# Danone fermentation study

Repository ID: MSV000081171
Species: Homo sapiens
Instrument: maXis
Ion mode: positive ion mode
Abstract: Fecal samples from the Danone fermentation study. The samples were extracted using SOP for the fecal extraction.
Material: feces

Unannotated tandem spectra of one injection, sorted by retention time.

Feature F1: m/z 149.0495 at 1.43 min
84.9433: 15 / 91.0722: 11 / 99.0761: 10 / 102.9687: 11 / 105.0327: 100 / 106.0350: 25 / 121.0400: 11 / 130.0084: 8

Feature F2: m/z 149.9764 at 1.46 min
100.0362: 9 / 105.0132: 15 / 105.0326: 75 / 106.0344: 14 / 122.0162: 21 / 149.9779: 100

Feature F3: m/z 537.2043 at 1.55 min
163.0312: 3 / 167.0720: 3 / 183.0363: 2 / 189.0018: 4 / 207.0986: 5 / 223.0968: 4 / 225.0672: 2 / 225.1099: 12 / 242.9878: 3 / 243.0525: 4 / 261.1204: 3 / 285.0287: 2 / 291.0509: 3 / 300.0819: 2 / 308.1544: 2 / 313.8577: 4 / 323.0429: 3 / 326.1262: 3 / 327.1923: 3 / 329.9737: 4 / 337.1033: 100 / 338.1079: 18 / 339.1178: 8 / 365.1358: 6 / 380.8506: 2 / 419.1456: 3 / 442.8685: 3 / 473.1855: 3

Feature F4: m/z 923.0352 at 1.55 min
175.9938: 8 / 245.9393: 9 / 246.9238: 15 / 247.9290: 30 / 248.9231: 7 / 250.9098: 21 / 259.9306: 9 / 299.9272: 12 / 319.9363: 7 / 321.9296: 19 / 339.9418: 9 / 341.9432: 11 / 362.9223: 7 / 411.9314: 9 / 431.9476: 7 / 433.9433: 13 / 451.9560: 8 / 453.9532: 11 / 454.9305: 11 / 545.9569: 19 / 563.9781: 8 / 565.9595: 45 / 657.9702: 20 / 675.9855: 15 / 677.9743: 100 / 678.9725: 16 / 789.9899: 83 / 790.9964: 16

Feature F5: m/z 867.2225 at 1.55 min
123.0470: 8 / 146.0612: 7 / 189.0415: 6 / 195.0668: 6 / 210.0276: 6 / 227.0301: 7 / 276.9914: 6 / 284.0694: 6 / 287.0865: 6 / 291.0891: 14 / 327.0421: 6 / 337.0437: 9 / 341.9740: 10 / 347.0638: 10 / 371.0778: 7 / 437.9637: 9 / 445.1108: 100 / 446.1133: 33 / 448.9880: 7 / 481.4462: 6 / 522.1159: 6 / 527.0684: 7 / 530.9509: 9 / 623.1333: 7 / 660.0452: 9 / 664.0873: 7 / 694.0421: 8 / 845.5151: 7

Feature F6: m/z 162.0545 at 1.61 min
89.0342: 7 / 97.9875: 7 / 105.0330: 12 / 112.1102: 8 / 116.9709: 6 / 119.0173: 6 / 129.0380: 13 / 134.0579: 16 / 138.0386: 7 / 138.9892: 6 / 139.0305: 8 / 143.9588: 6 / 144.0476: 13 / 144.1402: 12 / 147.0482: 9 / 162.0530: 100

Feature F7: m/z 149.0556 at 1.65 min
105.0339: 23 / 106.0205: 1 / 113.0592: 1 / 121.0379: 1 / 121.0622: 2 / 122.0289: 2 / 125.9589: 1 / 129.9997: 2 / 131.9924: 1 / 134.0986: 1 / 135.1044: 2 / 149.0596: 100

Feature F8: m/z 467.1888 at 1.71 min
123.0770: 9 / 126.0916: 10 / 149.0639: 10 / 175.0414: 6 / 176.9980: 6 / 200.0860: 11 / 225.1154: 7 / 231.1219: 7 / 233.0826: 10 / 235.0883: 6 / 254.0513: 10 / 254.1165: 8 / 261.1128: 7 / 266.1071: 9 / 268.0659: 9 / 287.1353: 6 / 300.9512: 6 / 330.1247: 8 / 333.0322: 6 / 333.0786: 7 / 337.1114: 7 / 385.1897: 7 / 389.0854: 6 / 392.9360: 7 / 393.1160: 8 / 449.1806: 6 / 453.7914: 7 / 467.1898: 100

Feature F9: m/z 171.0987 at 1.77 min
84.0788: 9 / 101.0611: 8 / 110.0699: 6 / 112.0092: 8 / 119.0048: 6 / 126.0618: 6 / 127.0388: 10 / 141.0548: 8 / 142.0574: 23 / 144.0775: 4 / 154.0210: 7 / 160.0719: 9 / 171.0989: 100

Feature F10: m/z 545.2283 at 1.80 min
128.8832: 8 / 142.0658: 6 / 143.0746: 6 / 158.0983: 24 / 159.1022: 7 / 167.0703: 5 / 168.0779: 7 / 183.7879: 6 / 188.0737: 9 / 214.0684: 6 / 214.0836: 9 / 231.1134: 100 / 232.1160: 17 / 233.0753: 7 / 233.1092: 5 / 235.0986: 5 / 250.8860: 6 / 278.0622: 6 / 285.1679: 5 / 337.0587: 7 / 337.1047: 64 / 355.0531: 5 / 365.1377: 6 / 402.0872: 7 / 446.1268: 5 / 488.1516: 5 / 507.4784: 5 / 535.5202: 5

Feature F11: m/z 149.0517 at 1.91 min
77.0395: 7 / 105.0061: 5 / 105.0334: 100 / 121.9676: 4 / 134.0415: 5 / 135.1069: 4 / 135.9680: 7

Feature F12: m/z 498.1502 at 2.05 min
115.0408: 9 / 115.8525: 5 / 124.9900: 5 / 125.0597: 8 / 133.0508: 14 / 153.0526: 19 / 170.0574: 5 / 178.0635: 5 / 185.0811: 100 / 186.0713: 5 / 194.0575: 14 / 197.0814: 7 / 206.0533: 6 / 209.0834: 8 / 223.0563: 5 / 227.0913: 26 / 244.0611: 5 / 257.0404: 5 / 259.0614: 6 / 281.0998: 18 / 282.0963: 5 / 299.1043: 6 / 317.0820: 5 / 317.1207: 10 / 337.0942: 7 / 338.1052: 5 / 416.1235: 5 / 498.1477: 57

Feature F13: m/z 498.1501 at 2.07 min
97.0269: 9 / 115.0394: 10 / 125.0592: 7 / 133.0467: 19 / 153.0541: 29 / 170.0567: 13 / 178.0609: 11 / 185.0805: 100 / 186.0828: 12 / 194.0575: 14 / 209.0881: 7 / 220.0728: 7 / 227.0870: 14 / 268.0762: 7 / 281.1002: 15 / 282.1039: 6 / 291.0671: 7 / 299.1041: 6 / 311.1135: 11 / 317.0866: 9 / 317.1202: 12 / 327.0865: 6 / 329.1358: 6 / 347.1317: 7 / 351.1057: 12 / 369.1136: 6 / 403.0933: 9 / 498.1478: 45

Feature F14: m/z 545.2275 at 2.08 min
111.0474: 10 / 154.0657: 9 / 159.0517: 9 / 170.0784: 12 / 171.0670: 9 / 191.0513: 9 / 225.0668: 11 / 229.0859: 9 / 231.1120: 46 / 233.0829: 61 / 275.1509: 12 / 281.0466: 9 / 283.1500: 11 / 285.0533: 10 / 298.1107: 10 / 337.1056: 100 / 355.1746: 9 / 371.0433: 9 / 372.1235: 13 / 388.1178: 12 / 420.1061: 10 / 487.0424: 9 / 487.4082: 11 / 498.4913: 11 / 506.1811: 13 / 510.0150: 11 / 526.5076: 10 / 541.2007: 12

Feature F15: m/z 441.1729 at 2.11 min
123.0465: 7 / 146.0914: 5 / 147.0785: 5 / 147.1114: 4 / 177.1398: 4 / 179.0397: 6 / 185.0452: 7 / 215.0216: 4 / 230.9552: 5 / 233.0792: 22 / 240.0999: 4 / 241.0636: 4 / 253.1054: 6 / 259.0755: 7 / 285.0696: 5 / 312.8724: 4 / 313.0522: 5 / 321.0963: 4 / 327.7692: 6 / 334.1614: 5 / 381.1419: 4 / 405.8126: 4 / 417.0414: 6 / 417.0837: 4 / 431.9482: 6 / 438.6625: 4 / 439.1831: 5 / 441.1740: 100

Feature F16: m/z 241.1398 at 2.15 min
77.0417: 6 / 84.0454: 10 / 85.1013: 7 / 91.0560: 6 / 105.0361: 8 / 115.0762: 7 / 124.0350: 6 / 124.0701: 6 / 124.9822: 6 / 130.0794: 7 / 142.1245: 6 / 143.1060: 6 / 147.0674: 8 / 148.0848: 6 / 149.1171: 6 / 152.0593: 6 / 158.1198: 10 / 163.1081: 7 / 178.9761: 7 / 179.0785: 11 / 194.0576: 8 / 194.0847: 12 / 197.0600: 10 / 221.0431: 10 / 222.0212: 6 / 223.1266: 15 / 226.0506: 6 / 241.1389: 100

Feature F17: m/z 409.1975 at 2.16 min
123.0797: 9 / 173.0513: 11 / 182.2251: 11 / 185.0723: 8 / 185.0946: 11 / 198.0595: 8 / 215.0201: 11 / 229.0978: 9 / 237.1484: 11 / 238.0007: 10 / 251.0789: 8 / 251.1205: 8 / 255.1144: 10 / 263.9838: 12 / 276.0472: 8 / 281.0482: 14 / 295.1152: 14 / 299.1053: 13 / 311.6775: 9 / 317.0219: 8 / 328.1173: 11 / 331.2368: 8 / 334.1018: 10 / 347.1219: 11 / 367.0738: 8 / 383.1178: 8 / 391.1943: 100 / 404.1258: 8

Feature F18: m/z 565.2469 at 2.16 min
113.0830: 3 / 123.0435: 3 / 136.0602: 4 / 149.0572: 2 / 160.9871: 2 / 196.0943: 3 / 198.9923: 3 / 203.1075: 2 / 217.0826: 3 / 245.0174: 3 / 251.1252: 100 / 252.1298: 10 / 259.0560: 3 / 286.0365: 3 / 303.0833: 3 / 309.1102: 3 / 333.0915: 2 / 337.1004: 12 / 339.1200: 3 / 396.0851: 3 / 405.2209: 3 / 419.1303: 2 / 423.4631: 2 / 444.1398: 3 / 467.7711: 3 / 470.9876: 4 / 499.1251: 2 / 553.9708: 2

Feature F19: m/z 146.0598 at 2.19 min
97.0615: 4 / 110.0385: 4 / 128.0513: 34 / 129.0433: 3 / 146.0583: 100

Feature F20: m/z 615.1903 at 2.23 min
248.0353: 2 / 284.0037: 3 / 290.0523: 3 / 301.0714: 13 / 303.0686: 3 / 337.1049: 100 / 338.1103: 20 / 339.1147: 6 / 339.1823: 3 / 372.0523: 2 / 386.9571: 3 / 409.1798: 5 / 457.2016: 3 / 550.9133: 2 / 581.4954: 2 / 612.2462: 2

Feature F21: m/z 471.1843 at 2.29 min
155.0732: 5 / 156.0664: 6 / 167.0736: 3 / 181.0454: 3 / 185.0385: 6 / 203.0565: 4 / 209.0746: 3 / 217.0877: 4 / 219.0592: 6 / 234.0877: 11 / 243.0880: 4 / 255.9246: 3 / 260.0713: 3 / 266.0494: 3 / 277.0064: 3 / 316.1390: 4 / 324.1588: 3 / 360.0609: 4 / 361.0623: 5 / 361.4109: 4 / 403.0807: 4 / 409.1288: 3 / 438.1603: 4 / 441.1709: 8 / 454.1515: 3 / 469.1139: 5 / 469.1697: 15 / 471.1824: 100

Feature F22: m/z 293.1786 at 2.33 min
105.0318: 7 / 107.0505: 7 / 111.0454: 10 / 114.1044: 15 / 115.0845: 6 / 133.1022: 6 / 135.0768: 7 / 158.0798: 9 / 166.1691: 9 / 197.8635: 6 / 200.0725: 6 / 203.1814: 6 / 214.1178: 7 / 224.0828: 7 / 232.0500: 8 / 240.0717: 7 / 242.1134: 7 / 242.8849: 7 / 245.1361: 6 / 254.1971: 9 / 255.1024: 10 / 256.1023: 6 / 264.1549: 10 / 279.0923: 6 / 284.1688: 6 / 285.0304: 5 / 285.1454: 7 / 293.1779: 100

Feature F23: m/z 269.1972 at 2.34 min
99.0389: 4 / 101.0594: 4 / 111.0772: 3 / 112.0872: 70 / 121.0104: 3 / 125.0902: 6 / 132.0962: 6 / 138.0952: 4 / 151.0350: 4 / 153.1053: 4 / 163.0713: 5 / 167.1508: 4 / 169.0176: 5 / 173.0211: 4 / 181.0407: 4 / 191.1200: 5 / 201.0953: 4 / 205.0434: 5 / 205.1256: 4 / 209.0872: 4 / 217.0695: 5 / 223.1364: 4 / 234.0066: 4 / 251.1299: 5 / 252.1772: 4 / 263.0724: 4 / 267.2192: 4 / 269.1978: 100

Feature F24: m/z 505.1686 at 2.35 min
140.0733: 75 / 181.0185: 65 / 187.1484: 67 / 194.0892: 65 / 198.0757: 65 / 228.1205: 83 / 237.0664: 75 / 272.0112: 65 / 281.1278: 100 / 283.1551: 65 / 285.1563: 65 / 286.0510: 85 / 320.9818: 65 / 322.0686: 65 / 353.1401: 80 / 358.1151: 65 / 362.4211: 95 / 365.1399: 67 / 397.0103: 70 / 400.0662: 90 / 406.7322: 75 / 409.1392: 78 / 446.9170: 72 / 451.1278: 93 / 463.1999: 65 / 471.5407: 67 / 483.1165: 80 / 503.2383: 72

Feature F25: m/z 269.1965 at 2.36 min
84.9612: 21 / 98.9824: 8 / 101.0614: 13 / 105.0332: 9 / 112.0678: 8 / 112.0870: 52 / 119.0486: 8 / 125.0926: 8 / 128.0619: 10 / 133.0759: 9 / 135.0767: 14 / 141.0075: 12 / 143.0839: 9 / 149.0727: 11 / 156.0373: 8 / 161.1040: 9 / 165.0895: 9 / 195.0957: 8 / 197.0106: 8 / 200.0447: 9 / 212.1344: 9 / 223.0581: 13 / 233.0597: 12 / 233.1228: 17 / 247.1350: 11 / 267.0335: 11 / 267.1572: 20 / 269.1972: 100

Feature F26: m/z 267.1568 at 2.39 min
84.9469: 3 / 106.0349: 3 / 109.0632: 2 / 112.0883: 2 / 113.0227: 3 / 125.0606: 3 / 134.0641: 3 / 136.0396: 3 / 139.0391: 3 / 145.1058: 3 / 146.0919: 3 / 157.0700: 2 / 172.0384: 2 / 173.1059: 2 / 184.1074: 2 / 203.0645: 3 / 209.0283: 3 / 209.1142: 5 / 212.0952: 6 / 215.0181: 3 / 235.0130: 3 / 241.0615: 3 / 249.1075: 3 / 249.1393: 3 / 251.0795: 2 / 257.0877: 2 / 265.1182: 5 / 267.1560: 100

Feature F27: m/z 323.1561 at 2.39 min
85.0702: 5 / 118.0787: 5 / 124.0746: 100 / 125.0807: 6 / 136.0743: 6 / 137.0592: 4 / 154.0863: 7 / 162.0717: 5 / 164.0682: 11 / 174.1004: 5 / 187.0673: 4 / 190.1247: 4 / 206.1126: 4 / 216.0318: 5 / 249.0668: 4 / 258.0822: 4 / 259.1511: 4 / 260.1209: 5 / 276.1274: 6 / 286.0860: 4 / 287.1444: 5 / 288.1331: 5 / 289.1992: 4 / 301.1586: 6 / 306.1337: 9 / 312.1220: 5 / 313.1084: 5 / 321.1690: 5

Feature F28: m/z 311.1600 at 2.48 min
105.0337: 5 / 121.0635: 7 / 123.1091: 4 / 128.0985: 3 / 138.0577: 3 / 139.0083: 4 / 141.0675: 16 / 149.0637: 6 / 151.1167: 4 / 162.0787: 6 / 179.0003: 4 / 189.1248: 3 / 193.1312: 4 / 219.1643: 3 / 229.0579: 3 / 232.0454: 3 / 247.0896: 5 / 266.1401: 4 / 275.0831: 4 / 275.7993: 4 / 281.7717: 3 / 293.1529: 7 / 295.0992: 4 / 299.0630: 4 / 307.0873: 3 / 309.1361: 6 / 309.1741: 8 / 311.1591: 100

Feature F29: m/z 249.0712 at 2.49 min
84.0850: 10 / 105.9590: 7 / 109.0623: 6 / 112.1108: 6 / 127.0390: 6 / 132.0969: 8 / 133.0524: 6 / 133.1013: 8 / 149.0945: 6 / 161.9971: 9 / 171.0483: 7 / 180.0575: 10 / 182.1144: 5 / 183.0132: 6 / 185.1147: 6 / 187.0727: 7 / 189.0475: 10 / 190.0590: 5 / 191.0843: 9 / 192.0051: 5 / 193.0840: 14 / 203.0219: 7 / 209.1189: 6 / 217.0771: 6 / 218.0803: 9 / 233.0298: 6 / 243.0932: 6 / 249.0746: 100

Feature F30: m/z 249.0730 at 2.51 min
105.0336: 10 / 127.0761: 8 / 130.9926: 9 / 144.0822: 7 / 146.1027: 7 / 157.0121: 8 / 157.0532: 11 / 159.0522: 14 / 161.0535: 10 / 171.9986: 7 / 173.1099: 9 / 174.0924: 7 / 176.0712: 11 / 177.0672: 12 / 178.9978: 7 / 180.0749: 7 / 185.1284: 9 / 188.0619: 10 / 195.1394: 8 / 201.0099: 10 / 204.0384: 7 / 211.0075: 7 / 215.0281: 16 / 231.1124: 9 / 232.0625: 9 / 236.0871: 9 / 238.1061: 7 / 249.0757: 100

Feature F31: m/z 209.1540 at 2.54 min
79.0556: 8 / 81.0663: 14 / 97.0618: 11 / 105.0381: 10 / 109.0007: 10 / 120.0819: 19 / 122.0841: 10 / 123.0432: 68 / 123.0795: 8 / 124.0786: 9 / 127.0691: 9 / 133.0989: 34 / 134.9371: 10 / 136.0219: 10 / 143.9980: 10 / 145.0876: 10 / 149.0599: 99 / 151.1037: 9 / 152.0838: 13 / 153.0538: 8 / 165.0930: 41 / 175.0720: 8 / 177.0513: 9 / 191.1426: 17 / 192.1352: 8 / 193.0850: 100 / 197.0746: 9 / 209.1555: 11

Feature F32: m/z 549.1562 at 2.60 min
114.0389: 7 / 142.0805: 6 / 175.0820: 6 / 181.0453: 16 / 182.0798: 10 / 207.0704: 7 / 208.0611: 7 / 213.0953: 11 / 233.0778: 7 / 235.0579: 6 / 305.1300: 7 / 307.1581: 8 / 334.1012: 6 / 337.0671: 13 / 337.1048: 100 / 338.1115: 19 / 359.0851: 8 / 361.0950: 6 / 365.1351: 10 / 379.1160: 9 / 447.1620: 10 / 467.1638: 7 / 483.9926: 8 / 527.0008: 13 / 528.2448: 7 / 540.4931: 7 / 547.2337: 14 / 549.1573: 57

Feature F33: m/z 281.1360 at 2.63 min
98.0982: 5 / 108.0922: 6 / 139.0386: 5 / 148.0836: 5 / 150.9809: 5 / 159.8079: 8 / 164.1017: 7 / 165.0911: 10 / 170.0512: 6 / 172.0020: 5 / 175.1159: 6 / 181.0334: 6 / 205.0837: 6 / 206.0995: 19 / 211.0990: 6 / 221.0760: 5 / 225.0681: 6 / 227.1798: 5 / 233.1382: 5 / 241.1138: 6 / 251.1028: 6 / 253.0687: 6 / 258.0820: 6 / 258.1456: 7 / 267.0662: 6 / 279.0922: 9 / 279.1714: 7 / 281.1325: 100

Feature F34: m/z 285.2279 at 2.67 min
101.0469: 6 / 105.0313: 9 / 108.0432: 8 / 109.1011: 5 / 112.0881: 100 / 113.0616: 9 / 113.0916: 9 / 142.0473: 7 / 145.0502: 8 / 147.9259: 8 / 153.0592: 8 / 156.0073: 15 / 168.0264: 8 / 190.1246: 5 / 210.1398: 5 / 219.1198: 6 / 238.1791: 6 / 239.1530: 5 / 240.0967: 6 / 244.1185: 5 / 250.0501: 7 / 264.0589: 7 / 265.1937: 5 / 266.0787: 6 / 268.2163: 9 / 276.1469: 6 / 283.2090: 12 / 285.2291: 35

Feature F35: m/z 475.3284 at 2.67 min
95.0877: 62 / 99.0826: 58 / 163.0781: 96 / 179.0865: 67 / 185.0913: 96 / 193.0538: 58 / 216.0877: 79 / 219.0458: 56 / 222.1927: 65 / 233.0818: 94 / 234.0840: 65 / 237.0896: 98 / 238.1026: 96 / 251.1270: 75 / 261.1510: 67 / 267.1635: 69 / 279.1451: 100 / 283.1662: 67 / 297.1547: 67 / 297.2132: 58 / 298.1201: 67 / 302.0613: 69 / 305.0168: 60 / 344.8094: 75 / 367.1643: 69 / 392.1382: 67 / 442.1618: 94 / 443.0312: 73

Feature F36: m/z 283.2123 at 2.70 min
93.0716: 2 / 95.0856: 2 / 101.0603: 3 / 112.0370: 2 / 112.0619: 3 / 112.0865: 62 / 113.0891: 7 / 114.0919: 2 / 115.0740: 7 / 123.0419: 11 / 124.0459: 3 / 137.9648: 2 / 159.1115: 3 / 167.0719: 2 / 180.0726: 2 / 203.1371: 4 / 215.0254: 3 / 221.1503: 3 / 225.1128: 5 / 233.1138: 3 / 237.0418: 2 / 251.1218: 2 / 258.0613: 3 / 264.1639: 2 / 265.1362: 3 / 266.1731: 3 / 267.1137: 3 / 283.2122: 100

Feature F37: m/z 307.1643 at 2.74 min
93.0712: 4 / 105.0362: 4 / 123.0456: 4 / 124.0755: 4 / 125.0628: 3 / 126.0892: 8 / 135.0904: 3 / 136.0409: 4 / 136.0755: 30 / 137.0792: 5 / 138.0900: 32 / 139.0941: 3 / 141.0982: 3 / 152.0693: 16 / 164.0703: 100 / 165.0741: 10 / 170.0851: 16 / 171.0810: 4 / 181.0532: 4 / 182.0823: 45 / 237.0333: 6 / 239.8756: 3 / 252.1377: 3 / 274.1648: 3 / 285.0694: 8 / 289.1539: 12 / 289.7101: 3 / 305.1308: 10

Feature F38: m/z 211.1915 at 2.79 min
99.0810: 3 / 100.1140: 3 / 105.0341: 12 / 106.0368: 7 / 111.0826: 3 / 112.0866: 100 / 113.0896: 5 / 122.0594: 3 / 131.0034: 3 / 131.0856: 3 / 135.0785: 7 / 149.0597: 25 / 150.0639: 3 / 152.0307: 5 / 160.9717: 4 / 165.0681: 2 / 167.0686: 3 / 175.0944: 5 / 192.0628: 2 / 193.1218: 5 / 199.9952: 2 / 203.0762: 3 / 211.1922: 75

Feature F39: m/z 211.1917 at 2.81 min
77.0390: 9 / 79.0151: 8 / 94.0704: 10 / 102.9459: 8 / 105.0332: 69 / 110.0774: 8 / 112.0872: 100 / 113.0926: 29 / 127.0419: 7 / 127.0787: 7 / 128.1127: 9 / 133.0257: 10 / 139.0959: 12 / 149.0605: 46 / 152.0691: 11 / 154.0990: 7 / 166.0626: 7 / 166.0780: 7 / 166.1354: 14 / 167.0707: 7 / 175.0818: 7 / 176.9468: 6 / 178.1399: 14 / 181.0432: 6 / 183.1456: 7 / 193.0798: 8 / 203.0583: 6 / 211.1936: 77

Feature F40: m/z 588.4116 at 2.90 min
117.0601: 10 / 139.0385: 9 / 140.1087: 11 / 142.0460: 9 / 190.0436: 11 / 199.0755: 9 / 216.1833: 8 / 229.2402: 9 / 246.1088: 12 / 247.0906: 18 / 248.0941: 8 / 271.1255: 9 / 291.1195: 8 / 306.0830: 8 / 325.1618: 10 / 331.1387: 10 / 337.1030: 26 / 347.1351: 8 / 351.1775: 8 / 359.1445: 9 / 365.1309: 10 / 403.0670: 13 / 453.1916: 8 / 485.1532: 9 / 496.1479: 8 / 504.1898: 10 / 517.2602: 10 / 588.4125: 100

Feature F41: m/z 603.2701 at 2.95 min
181.0521: 4 / 189.0449: 2 / 209.0492: 2 / 227.0598: 9 / 228.0619: 2 / 233.0771: 2 / 245.0693: 37 / 246.0710: 2 / 263.0796: 39 / 264.0865: 2 / 365.1346: 3 / 415.1646: 100 / 416.1694: 16 / 417.1704: 5 / 433.1729: 8

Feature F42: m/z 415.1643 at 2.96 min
81.0707: 4 / 124.0782: 6 / 150.1152: 5 / 152.1452: 4 / 181.0575: 6 / 189.0413: 6 / 196.0983: 6 / 199.1140: 6 / 205.0752: 5 / 215.1497: 5 / 223.1350: 5 / 227.0240: 5 / 227.0579: 29 / 233.0808: 6 / 245.0674: 61 / 251.1140: 5 / 263.0796: 74 / 263.1322: 10 / 264.1057: 6 / 264.1459: 5 / 281.1285: 6 / 288.9005: 5 / 298.0429: 5 / 312.0992: 5 / 314.1484: 4 / 413.1686: 6 / 413.2523: 7 / 415.1648: 100

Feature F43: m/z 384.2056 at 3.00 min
89.0601: 5 / 133.0856: 4 / 144.0764: 3 / 166.0904: 2 / 169.0758: 3 / 177.1133: 2 / 183.0920: 4 / 184.1009: 5 / 185.1096: 4 / 188.1039: 5 / 197.1057: 2 / 198.1128: 3 / 199.1242: 7 / 200.1232: 2 / 211.1201: 2 / 213.1380: 4 / 214.1455: 2 / 243.1124: 7 / 257.1257: 9 / 258.1363: 92 / 259.1381: 21 / 373.2062: 5 / 382.1442: 3 / 382.2123: 53 / 384.2045: 100

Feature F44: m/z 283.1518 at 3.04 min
97.9655: 2 / 99.1158: 2 / 111.0573: 2 / 123.0396: 2 / 133.0622: 2 / 135.0428: 2 / 139.1189: 2 / 144.9637: 2 / 147.0782: 5 / 149.0554: 2 / 150.9576: 2 / 168.0518: 3 / 180.0942: 2 / 189.0090: 3 / 195.1799: 2 / 199.1338: 2 / 200.1042: 2 / 202.0810: 3 / 212.0853: 2 / 221.1708: 2 / 222.1404: 2 / 223.1330: 5 / 263.1198: 2 / 265.1264: 3 / 276.1354: 5 / 281.0820: 4 / 281.1489: 3 / 283.1520: 100

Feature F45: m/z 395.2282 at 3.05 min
89.0592: 100 / 90.0630: 13 / 107.0689: 11 / 124.0776: 7 / 133.0847: 78 / 134.0895: 6 / 144.0770: 30 / 166.0903: 49 / 176.8676: 8 / 177.1118: 41 / 188.1036: 61 / 190.1197: 6 / 199.1257: 9 / 210.1162: 28 / 210.8754: 6 / 221.1395: 17 / 253.0335: 6 / 254.1400: 9 / 262.1529: 8 / 265.1667: 10 / 281.3291: 5 / 281.7922: 6 / 332.0883: 6 / 371.2306: 5 / 377.2420: 8 / 384.2440: 6 / 393.1985: 9 / 393.2405: 7

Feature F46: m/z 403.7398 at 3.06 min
87.0452: 28 / 89.0600: 93 / 101.0771: 18 / 102.0668: 32 / 133.0876: 69 / 144.0769: 30 / 163.0655: 26 / 166.0914: 53 / 177.1074: 50 / 188.1014: 66 / 205.0817: 17 / 210.1120: 47 / 221.1363: 17 / 232.1302: 34 / 254.1385: 21 / 276.1572: 23 / 277.0926: 21 / 278.1024: 20 / 298.1773: 31 / 329.1029: 18 / 329.1305: 23 / 341.0966: 16 / 361.1266: 19 / 384.2097: 19 / 384.2364: 23 / 391.1533: 19 / 395.2262: 100 / 395.7243: 50

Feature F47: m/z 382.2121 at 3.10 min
105.0331: 3 / 111.0845: 3 / 124.0945: 4 / 138.0618: 4 / 149.0535: 5 / 152.1071: 4 / 164.1022: 3 / 178.0677: 3 / 183.0937: 7 / 184.0968: 4 / 196.1052: 3 / 199.1156: 5 / 210.1010: 4 / 213.1396: 7 / 214.1313: 4 / 229.0679: 3 / 235.0837: 5 / 237.0807: 3 / 243.1119: 4 / 257.1310: 13 / 258.1365: 100 / 259.1408: 13 / 271.0854: 4 / 275.1195: 3 / 277.0714: 4 / 309.0612: 5 / 359.1577: 4 / 382.2098: 54

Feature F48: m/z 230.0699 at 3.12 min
77.0381: 2 / 95.0496: 2 / 105.0335: 64 / 106.0357: 7 / 145.0176: 5 / 149.0586: 16 / 150.0613: 15 / 151.0658: 2 / 160.9893: 5 / 163.0265: 6 / 179.0003: 11 / 181.0391: 6 / 197.0123: 22 / 207.0532: 4 / 212.0999: 3 / 215.0220: 32 / 216.0262: 3 / 225.0641: 6 / 230.0699: 100

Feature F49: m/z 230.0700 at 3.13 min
77.0378: 2 / 95.0474: 3 / 105.0332: 71 / 106.0371: 8 / 116.9996: 2 / 145.0181: 2 / 149.0589: 22 / 150.0628: 20 / 160.9893: 9 / 163.0272: 9 / 179.0017: 16 / 180.0044: 2 / 181.0373: 6 / 197.0128: 26 / 198.0120: 3 / 207.0537: 5 / 212.1020: 2 / 214.9936: 2 / 215.0224: 40 / 216.0249: 4 / 225.0656: 8 / 230.0704: 100

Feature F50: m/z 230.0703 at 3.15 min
77.0383: 4 / 83.0850: 2 / 95.0512: 2 / 105.0348: 61 / 106.0358: 8 / 107.0371: 2 / 114.9948: 1 / 119.0010: 1 / 145.0128: 3 / 149.0597: 23 / 149.0881: 2 / 149.9612: 2 / 150.0625: 27 / 160.9927: 10 / 163.0293: 10 / 177.0483: 2 / 178.9997: 9 / 181.0407: 9 / 183.0334: 1 / 197.0115: 26 / 198.0175: 2 / 199.0161: 2 / 207.0524: 7 / 212.0988: 5 / 215.0225: 36 / 216.0254: 4 / 225.0647: 6 / 230.0701: 100

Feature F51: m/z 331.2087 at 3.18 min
122.0615: 2 / 143.0878: 1 / 149.0601: 32 / 151.0585: 2 / 151.0804: 2 / 166.0524: 2 / 174.1006: 2 / 175.0808: 2 / 179.0033: 2 / 182.1469: 2 / 185.1085: 2 / 193.0660: 2 / 197.0124: 2 / 205.0965: 2 / 213.9928: 2 / 218.0872: 2 / 226.1023: 3 / 230.0693: 6 / 237.1089: 1 / 248.1154: 2 / 255.1089: 3 / 295.0530: 2 / 299.1229: 2 / 301.1245: 2 / 316.1543: 2 / 329.1496: 5 / 329.1945: 9 / 331.2093: 100
